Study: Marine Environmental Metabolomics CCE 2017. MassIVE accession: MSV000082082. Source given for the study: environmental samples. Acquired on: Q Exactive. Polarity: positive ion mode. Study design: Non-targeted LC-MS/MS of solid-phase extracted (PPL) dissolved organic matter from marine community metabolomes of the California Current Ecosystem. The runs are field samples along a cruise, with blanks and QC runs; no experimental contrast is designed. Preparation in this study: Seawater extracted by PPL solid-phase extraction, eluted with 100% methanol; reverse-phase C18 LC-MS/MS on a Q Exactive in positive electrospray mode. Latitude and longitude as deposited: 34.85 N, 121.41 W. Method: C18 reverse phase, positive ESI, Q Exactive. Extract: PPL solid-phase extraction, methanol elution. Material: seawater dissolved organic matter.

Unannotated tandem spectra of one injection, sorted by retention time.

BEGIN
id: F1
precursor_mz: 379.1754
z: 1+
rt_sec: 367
peak	m/z	abundance
1	379.174	1.000
2	361.165	0.459
3	361.128	0.167
4	343.154	0.318
5	333.170	0.241
6	315.159	0.413
7	315.123	0.140
8	301.143	0.214
9	297.148	0.225
10	287.164	0.147
11	287.128	0.130
12	283.133	0.157
13	273.149	0.180
14	269.153	0.181
15	255.138	0.193
16	241.122	0.191
17	227.143	0.150
18	227.107	0.140
19	215.107	0.150
20	213.127	0.136
21	211.113	0.131
22	199.112	0.148
23	173.096	0.133
24	171.116	0.133
25	157.101	0.132
26	145.101	0.130
27	109.065	0.158
28	107.085	0.136
END

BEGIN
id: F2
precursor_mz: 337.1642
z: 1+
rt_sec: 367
peak	m/z	abundance
1	337.164	1.000
2	319.154	0.698
3	301.143	0.477
4	291.159	0.395
5	291.121	0.222
6	277.116	0.350
7	273.149	0.545
8	259.133	0.311
9	255.138	0.295
10	245.154	0.353
11	245.116	0.254
12	231.138	0.378
13	217.122	0.266
14	213.127	0.235
15	203.107	0.234
16	191.107	0.233
17	185.133	0.238
18	173.096	0.231
19	171.116	0.277
20	159.117	0.251
21	157.101	0.270
22	149.096	0.256
23	145.101	0.285
24	133.101	0.260
25	119.086	0.316
26	107.086	0.298
27	105.070	0.229
28	95.049	0.312
END

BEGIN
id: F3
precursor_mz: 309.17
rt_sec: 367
peak	m/z	abundance
1	309.167	0.331
2	291.195	1.000
3	291.162	0.058
4	291.124	0.048
5	273.149	0.028
6	263.200	0.039
7	263.164	0.030
8	263.128	0.038
9	249.112	0.028
10	245.153	0.028
11	245.117	0.040
12	231.102	0.032
13	217.123	0.042
14	203.107	0.036
15	193.122	0.026
16	189.127	0.029
17	189.091	0.025
18	179.105	0.042
19	175.112	0.035
20	171.117	0.024
21	161.096	0.036
22	159.117	0.023
23	157.101	0.025
24	151.076	0.107
25	133.101	0.024
26	119.086	0.023
27	109.065	0.024
28	107.087	0.024
END

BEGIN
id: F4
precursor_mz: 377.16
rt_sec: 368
peak	m/z	abundance
1	377.159	1.000
2	359.187	0.208
3	359.149	0.374
4	341.172	0.169
5	341.145	0.161
6	331.191	0.113
7	331.154	0.276
8	317.139	0.149
9	313.179	0.134
10	313.143	0.257
11	299.129	0.132
12	295.133	0.118
13	285.149	0.198
14	271.134	0.156
15	269.154	0.115
16	267.138	0.131
17	253.122	0.171
18	225.128	0.137
19	211.112	0.135
20	197.132	0.128
21	183.117	0.120
22	171.117	0.116
23	167.143	0.138
24	157.101	0.159
25	145.101	0.123
26	133.101	0.117
27	129.055	0.171
28	119.085	0.122
END

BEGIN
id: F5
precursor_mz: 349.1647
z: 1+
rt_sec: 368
peak	m/z	abundance
1	349.164	1.000
2	331.191	0.214
3	331.154	0.502
4	313.143	0.276
5	303.159	0.402
6	289.143	0.194
7	285.148	0.427
8	271.133	0.239
9	267.137	0.196
10	257.154	0.336
11	257.115	0.146
12	243.138	0.290
13	243.101	0.161
14	239.143	0.154
15	229.122	0.227
16	225.127	0.232
17	215.143	0.147
18	201.128	0.151
19	201.091	0.167
20	199.112	0.173
21	197.132	0.209
22	187.112	0.186
23	185.133	0.165
24	171.117	0.197
25	159.117	0.177
26	157.101	0.179
27	145.101	0.149
28	133.102	0.150
END

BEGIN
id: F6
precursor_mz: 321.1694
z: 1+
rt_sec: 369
peak	m/z	abundance
1	321.168	1.000
2	303.159	0.516
3	303.123	0.173
4	289.081	0.164
5	285.148	0.180
6	275.164	0.198
7	275.128	0.135
8	261.148	0.207
9	257.154	0.313
10	257.118	0.119
11	247.132	0.128
12	243.138	0.156
13	229.122	0.128
14	215.143	0.129
15	215.107	0.148
16	201.127	0.139
17	201.090	0.189
18	187.112	0.159
19	180.066	0.182
20	175.112	0.130
21	173.132	0.129
22	173.096	0.156
23	171.117	0.112
24	159.117	0.113
25	157.101	0.131
26	145.101	0.126
27	121.101	0.123
28	111.044	0.196
END

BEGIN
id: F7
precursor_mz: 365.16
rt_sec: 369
peak	m/z	abundance
1	365.159	1.000
2	347.186	0.225
3	347.149	0.495
4	333.136	0.177
5	329.175	0.291
6	329.138	0.319
7	319.154	0.447
8	305.138	0.233
9	301.179	0.246
10	301.143	0.458
11	287.128	0.275
12	283.169	0.182
13	283.133	0.223
14	273.149	0.227
15	259.133	0.225
16	255.138	0.295
17	241.122	0.287
18	227.143	0.189
19	227.107	0.184
20	217.123	0.184
21	213.128	0.245
22	173.096	0.220
23	171.117	0.244
24	159.117	0.175
25	157.102	0.220
26	145.101	0.181
27	119.086	0.180
28	107.086	0.183
END

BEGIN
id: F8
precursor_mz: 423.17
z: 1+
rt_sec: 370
peak	m/z	abundance
1	405.200	0.846
2	405.147	0.900
3	387.185	0.718
4	377.155	0.678
5	359.187	0.857
6	359.152	0.741
7	345.171	0.595
8	341.176	1.000
9	341.139	0.677
10	327.123	0.548
11	313.143	0.709
12	299.128	0.788
13	285.148	0.523
14	281.153	0.600
15	271.133	0.681
16	257.118	0.594
17	253.122	0.621
18	229.123	0.523
19	225.128	0.557
20	215.107	0.640
21	189.090	0.583
22	161.096	0.599
23	147.081	0.533
24	145.101	0.541
25	123.080	0.597
26	119.086	0.692
27	109.065	0.710
28	107.086	0.632
END

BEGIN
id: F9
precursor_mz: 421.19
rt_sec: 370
peak	m/z	abundance
1	421.189	1.000
2	403.176	0.654
3	385.163	0.420
4	375.185	0.269
5	357.171	0.523
6	343.154	0.300
7	339.159	0.359
8	329.176	0.245
9	329.139	0.231
10	325.143	0.262
11	315.159	0.311
12	311.164	0.244
13	297.148	0.383
14	293.153	0.216
15	283.133	0.211
16	269.154	0.238
17	255.138	0.267
18	241.123	0.283
19	229.123	0.225
20	227.107	0.226
21	171.117	0.227
22	159.117	0.225
23	159.080	0.248
24	145.101	0.225
25	135.081	0.240
26	133.101	0.242
27	119.085	0.243
28	93.070	0.218
END

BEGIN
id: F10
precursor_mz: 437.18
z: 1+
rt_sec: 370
peak	m/z	abundance
1	437.182	1.000
2	419.165	0.384
3	401.155	0.328
4	391.176	0.178
5	373.165	0.280
6	359.150	0.247
7	355.154	0.302
8	345.168	0.205
9	341.140	0.217
10	331.154	0.193
11	327.159	0.185
12	313.143	0.224
13	309.148	0.182
14	299.128	0.184
15	295.132	0.223
16	271.133	0.253
17	241.122	0.204
18	225.128	0.182
19	199.112	0.183
20	173.096	0.201
21	161.096	0.223
22	159.117	0.175
23	145.101	0.219
24	135.080	0.206
25	123.081	0.189
26	119.086	0.177
27	109.065	0.253
28	107.086	0.193
END

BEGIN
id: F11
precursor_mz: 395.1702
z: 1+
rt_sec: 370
peak	m/z	abundance
1	395.169	1.000
2	377.158	0.599
3	359.149	0.350
4	349.165	0.339
5	331.154	0.563
6	317.138	0.378
7	313.179	0.220
8	313.143	0.393
9	303.159	0.252
10	299.127	0.243
11	297.184	0.272
12	289.143	0.240
13	285.148	0.296
14	271.133	0.375
15	257.153	0.249
16	257.116	0.251
17	243.137	0.315
18	229.122	0.315
19	225.128	0.215
20	215.106	0.227
21	197.133	0.221
22	173.096	0.264
23	157.101	0.229
24	145.101	0.220
25	133.101	0.222
26	119.086	0.251
27	109.065	0.224
28	107.086	0.246
END

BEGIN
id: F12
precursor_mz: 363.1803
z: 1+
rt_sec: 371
peak	m/z	abundance
1	363.180	1.000
2	345.171	0.547
3	345.134	0.266
4	327.159	0.359
5	317.175	0.364
6	317.138	0.252
7	303.159	0.193
8	299.164	0.481
9	299.128	0.193
10	285.148	0.232
11	281.153	0.211
12	271.169	0.351
13	271.133	0.221
14	257.154	0.210
15	253.159	0.200
16	243.137	0.174
17	239.144	0.193
18	215.107	0.188
19	211.113	0.173
20	197.132	0.189
21	183.116	0.182
22	173.096	0.162
23	171.117	0.229
24	157.101	0.230
25	145.101	0.187
26	119.085	0.176
27	109.065	0.172
28	107.086	0.198
END

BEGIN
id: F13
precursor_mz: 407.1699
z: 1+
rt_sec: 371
peak	m/z	abundance
1	407.169	1.000
2	389.157	0.363
3	375.151	0.290
4	371.190	0.154
5	371.147	0.199
6	361.165	0.225
7	347.151	0.143
8	343.191	0.160
9	343.154	0.275
10	329.139	0.184
11	325.180	0.159
12	325.143	0.129
13	315.159	0.153
14	311.128	0.135
15	301.143	0.138
16	297.148	0.176
17	283.133	0.177
18	269.118	0.130
19	255.138	0.163
20	241.121	0.132
21	229.123	0.130
22	187.112	0.125
23	171.117	0.139
24	157.101	0.129
25	119.086	0.120
26	109.102	0.121
27	107.085	0.130
28	95.086	0.131
END

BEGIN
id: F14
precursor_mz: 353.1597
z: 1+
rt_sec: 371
peak	m/z	abundance
1	353.159	1.000
2	335.149	0.888
3	317.138	0.658
4	307.154	0.679
5	293.138	0.328
6	289.143	0.838
7	275.128	0.482
8	271.133	0.433
9	261.148	0.397
10	261.112	0.340
11	257.118	0.374
12	247.133	0.551
13	243.138	0.598
14	233.117	0.353
15	229.122	0.630
16	215.107	0.425
17	203.107	0.349
18	201.128	0.343
19	187.112	0.481
20	177.091	0.344
21	173.096	0.486
22	161.096	0.380
23	159.117	0.439
24	145.101	0.383
25	135.081	0.362
26	133.101	0.321
27	119.085	0.350
28	107.086	0.357
END

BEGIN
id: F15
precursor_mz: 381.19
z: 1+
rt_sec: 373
peak	m/z	abundance
1	381.191	1.000
2	363.181	0.675
3	363.144	0.824
4	345.170	0.671
5	345.133	0.573
6	335.149	0.559
7	321.133	0.414
8	317.174	0.785
9	317.138	0.652
10	303.159	0.485
11	303.122	0.491
12	299.163	0.584
13	289.143	0.538
14	285.148	0.411
15	275.129	0.465
16	271.133	0.480
17	257.117	0.559
18	243.138	0.531
19	243.102	0.408
20	229.122	0.500
21	215.107	0.500
22	199.112	0.427
23	187.111	0.445
24	157.101	0.425
25	145.102	0.462
26	119.086	0.447
27	109.065	0.413
28	107.086	0.422
END

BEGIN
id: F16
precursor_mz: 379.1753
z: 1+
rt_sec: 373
peak	m/z	abundance
1	379.174	1.000
2	361.165	0.664
3	343.154	0.461
4	333.169	0.366
5	333.133	0.192
6	319.154	0.228
7	315.159	0.488
8	301.143	0.351
9	297.148	0.262
10	287.164	0.246
11	283.133	0.256
12	273.149	0.228
13	269.154	0.214
14	255.138	0.318
15	241.123	0.258
16	229.122	0.189
17	227.143	0.195
18	227.107	0.223
19	213.128	0.198
20	209.133	0.181
21	199.112	0.266
22	187.112	0.205
23	171.117	0.231
24	159.117	0.188
25	157.101	0.208
26	133.101	0.190
27	119.086	0.179
28	109.065	0.191
END

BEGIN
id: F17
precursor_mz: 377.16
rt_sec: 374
peak	m/z	abundance
1	377.159	1.000
2	359.187	0.228
3	359.149	0.386
4	341.176	0.161
5	341.138	0.188
6	331.154	0.261
7	317.139	0.139
8	313.180	0.162
9	313.143	0.308
10	299.128	0.149
11	285.148	0.188
12	271.134	0.175
13	267.138	0.133
14	257.155	0.142
15	253.122	0.122
16	243.138	0.126
17	239.144	0.149
18	229.121	0.133
19	225.129	0.155
20	211.113	0.191
21	173.096	0.170
22	171.117	0.156
23	157.101	0.154
24	145.101	0.121
25	119.086	0.145
26	109.065	0.126
27	107.085	0.194
28	105.070	0.127
END

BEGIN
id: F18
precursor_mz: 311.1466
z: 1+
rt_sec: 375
peak	m/z	abundance
1	311.146	1.000
2	293.138	0.202
3	279.120	0.081
4	275.127	0.124
5	265.142	0.133
6	251.126	0.093
7	247.132	0.162
8	233.117	0.182
9	229.123	0.071
10	219.138	0.143
11	219.102	0.094
12	215.107	0.085
13	205.122	0.151
14	201.127	0.077
15	191.106	0.076
16	189.128	0.090
17	187.112	0.126
18	173.096	0.114
19	159.117	0.083
20	149.096	0.068
21	145.101	0.093
22	133.101	0.087
23	123.080	0.095
24	119.086	0.080
25	107.085	0.076
26	105.070	0.068
27	95.086	0.072
28	93.070	0.069
END

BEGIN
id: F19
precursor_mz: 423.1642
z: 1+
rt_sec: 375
peak	m/z	abundance
1	405.198	1.000
2	405.151	0.465
3	387.185	0.560
4	377.158	0.505
5	359.187	0.593
6	359.148	0.453
7	345.171	0.481
8	345.133	0.428
9	341.176	0.671
10	331.154	0.420
11	327.154	0.432
12	317.138	0.455
13	313.143	0.470
14	299.164	0.438
15	299.127	0.498
16	285.148	0.464
17	281.154	0.500
18	271.133	0.526
19	257.117	0.425
20	253.122	0.604
21	215.107	0.433
22	213.128	0.451
23	171.117	0.435
24	161.129	0.524
25	147.080	0.420
26	119.086	0.486
27	109.065	0.461
28	107.086	0.556
END

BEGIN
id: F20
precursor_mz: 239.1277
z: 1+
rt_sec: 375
peak	m/z	abundance
1	239.127	0.618
2	221.117	0.667
3	203.107	0.265
4	197.117	0.300
5	193.122	0.150
6	181.086	0.156
7	179.107	0.628
8	163.075	0.344
9	161.096	0.396
10	155.107	0.226
11	153.091	0.242
12	151.112	0.128
13	139.075	0.330
14	137.096	0.792
15	135.080	0.120
16	133.101	0.128
17	125.096	1.000
18	121.065	0.216
19	113.096	0.153
20	111.044	0.111
21	109.101	0.118
22	109.065	0.159
23	107.086	0.431
24	97.065	0.340
25	95.086	0.424
26	93.070	0.122
27	85.029	0.809
28	83.049	0.145
END

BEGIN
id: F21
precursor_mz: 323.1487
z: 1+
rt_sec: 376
peak	m/z	abundance
1	323.147	1.000
2	305.174	0.421
3	305.138	0.553
4	291.122	0.238
5	287.164	0.381
6	287.128	0.309
7	277.143	0.389
8	263.128	0.237
9	259.170	0.250
10	259.132	0.408
11	245.117	0.295
12	241.123	0.223
13	231.138	0.367
14	217.123	0.369
15	203.106	0.300
16	199.112	0.274
17	189.127	0.295
18	189.091	0.246
19	185.132	0.227
20	175.111	0.250
21	173.132	0.199
22	171.117	0.274
23	161.096	0.258
24	159.117	0.212
25	157.101	0.264
26	145.101	0.227
27	133.101	0.212
28	109.065	0.266
END

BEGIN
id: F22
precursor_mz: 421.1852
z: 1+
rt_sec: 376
peak	m/z	abundance
1	421.187	1.000
2	403.177	0.429
3	385.163	0.284
4	375.184	0.178
5	357.170	0.337
6	343.155	0.263
7	339.160	0.216
8	329.173	0.183
9	325.144	0.198
10	315.159	0.196
11	311.164	0.194
12	297.148	0.225
13	283.133	0.176
14	279.138	0.144
15	269.151	0.165
16	269.118	0.161
17	255.138	0.168
18	215.107	0.146
19	199.111	0.145
20	183.117	0.145
21	177.092	0.146
22	173.097	0.182
23	171.116	0.176
24	159.081	0.148
25	157.101	0.145
26	123.081	0.150
27	119.086	0.146
28	109.065	0.201
END

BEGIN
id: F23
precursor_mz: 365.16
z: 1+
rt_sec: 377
peak	m/z	abundance
1	365.158	1.000
2	347.187	0.398
3	347.149	0.595
4	329.176	0.346
5	329.138	0.346
6	319.154	0.509
7	305.138	0.240
8	301.179	0.294
9	301.143	0.489
10	287.127	0.331
11	283.169	0.276
12	283.133	0.235
13	273.149	0.315
14	269.119	0.215
15	259.133	0.246
16	255.138	0.295
17	241.122	0.303
18	227.107	0.247
19	213.128	0.245
20	199.112	0.294
21	187.112	0.223
22	171.117	0.297
23	159.117	0.249
24	157.101	0.254
25	135.081	0.233
26	133.101	0.212
27	109.065	0.213
28	107.086	0.215
END

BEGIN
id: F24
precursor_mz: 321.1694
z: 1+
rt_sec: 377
peak	m/z	abundance
1	321.169	1.000
2	303.159	0.603
3	303.122	0.223
4	285.148	0.305
5	275.164	0.348
6	275.128	0.231
7	261.148	0.178
8	257.154	0.398
9	257.116	0.188
10	243.138	0.247
11	243.102	0.177
12	229.123	0.261
13	217.123	0.186
14	215.143	0.220
15	215.107	0.274
16	201.127	0.260
17	201.091	0.206
18	187.112	0.256
19	173.132	0.174
20	173.096	0.242
21	171.117	0.196
22	161.096	0.189
23	159.117	0.226
24	157.101	0.241
25	145.101	0.219
26	119.086	0.219
27	109.065	0.169
28	107.086	0.190
END

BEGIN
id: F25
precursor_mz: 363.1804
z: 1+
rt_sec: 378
peak	m/z	abundance
1	363.180	1.000
2	345.171	0.703
3	345.133	0.261
4	327.159	0.376
5	317.175	0.415
6	317.138	0.288
7	303.159	0.219
8	299.164	0.620
9	299.128	0.244
10	285.148	0.335
11	281.154	0.276
12	271.168	0.283
13	271.133	0.233
14	267.138	0.196
15	257.153	0.310
16	257.117	0.217
17	243.137	0.268
18	239.142	0.196
19	229.122	0.236
20	225.127	0.228
21	211.113	0.225
22	199.113	0.192
23	183.117	0.215
24	171.117	0.239
25	157.101	0.219
26	119.086	0.205
27	109.065	0.199
28	105.070	0.211
END

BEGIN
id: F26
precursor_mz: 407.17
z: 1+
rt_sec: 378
peak	m/z	abundance
1	407.170	1.000
2	389.206	0.195
3	389.157	0.338
4	375.146	0.136
5	371.188	0.196
6	371.147	0.197
7	361.166	0.250
8	343.192	0.169
9	343.155	0.257
10	329.139	0.197
11	325.180	0.158
12	315.160	0.162
13	301.143	0.164
14	297.149	0.193
15	283.134	0.197
16	269.153	0.193
17	269.117	0.161
18	255.138	0.192
19	243.139	0.139
20	241.121	0.159
21	229.123	0.151
22	173.096	0.155
23	171.117	0.213
24	161.096	0.152
25	157.102	0.135
26	133.101	0.135
27	119.086	0.150
28	107.086	0.166
END

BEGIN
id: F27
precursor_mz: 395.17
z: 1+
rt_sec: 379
peak	m/z	abundance
1	395.169	1.000
2	377.158	0.780
3	363.143	0.319
4	359.185	0.330
5	359.147	0.488
6	349.165	0.418
7	335.147	0.260
8	331.154	0.591
9	317.139	0.461
10	313.180	0.281
11	313.143	0.336
12	299.127	0.390
13	285.148	0.354
14	271.133	0.484
15	257.154	0.288
16	257.116	0.282
17	243.137	0.258
18	229.123	0.350
19	213.127	0.250
20	211.113	0.333
21	189.091	0.250
22	187.112	0.274
23	173.096	0.279
24	171.117	0.305
25	157.102	0.288
26	133.101	0.288
27	119.086	0.292
28	109.065	0.273
END

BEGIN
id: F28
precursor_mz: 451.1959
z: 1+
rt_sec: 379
peak	m/z	abundance
1	447.347	1.000
2	433.187	0.731
3	419.172	0.450
4	415.174	0.712
5	387.182	0.689
6	373.165	0.518
7	355.154	0.720
8	345.170	0.442
9	341.175	0.631
10	327.159	0.565
11	309.148	0.476
12	281.152	0.478
13	271.132	0.496
14	267.138	0.451
15	175.112	0.437
16	173.096	0.539
17	159.117	0.452
18	157.101	0.433
19	151.075	0.464
20	149.096	0.430
21	133.101	0.452
22	121.101	0.435
23	121.065	0.425
24	119.086	0.506
25	109.065	0.524
26	107.086	0.604
27	95.049	0.463
28	93.070	0.437
END

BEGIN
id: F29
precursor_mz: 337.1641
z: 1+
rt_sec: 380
peak	m/z	abundance
1	337.164	1.000
2	319.154	0.558
3	301.143	0.297
4	291.159	0.351
5	273.148	0.471
6	259.133	0.218
7	255.138	0.203
8	247.133	0.162
9	245.154	0.319
10	245.117	0.156
11	231.138	0.260
12	231.102	0.192
13	227.143	0.198
14	217.122	0.182
15	213.128	0.171
16	203.106	0.178
17	189.128	0.144
18	187.112	0.159
19	185.132	0.157
20	185.097	0.146
21	175.112	0.147
22	173.096	0.186
23	171.117	0.198
24	161.096	0.154
25	159.117	0.192
26	157.101	0.208
27	145.101	0.171
28	119.086	0.166
END

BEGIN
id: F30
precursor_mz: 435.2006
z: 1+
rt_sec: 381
peak	m/z	abundance
1	417.197	1.000
2	399.183	0.776
3	389.158	0.656
4	371.188	0.938
5	371.148	0.642
6	357.170	0.513
7	357.133	0.531
8	353.175	0.798
9	325.180	0.591
10	325.143	0.719
11	311.163	0.741
12	283.132	0.595
13	231.102	0.539
14	199.112	0.532
15	187.112	0.562
16	173.096	0.740
17	171.117	0.570
18	161.096	0.592
19	147.081	0.540
20	145.101	0.682
21	135.080	0.543
22	133.101	0.666
23	119.086	0.768
24	109.065	0.552
25	107.085	0.861
26	95.086	0.647
27	95.049	0.547
28	83.049	0.567
END
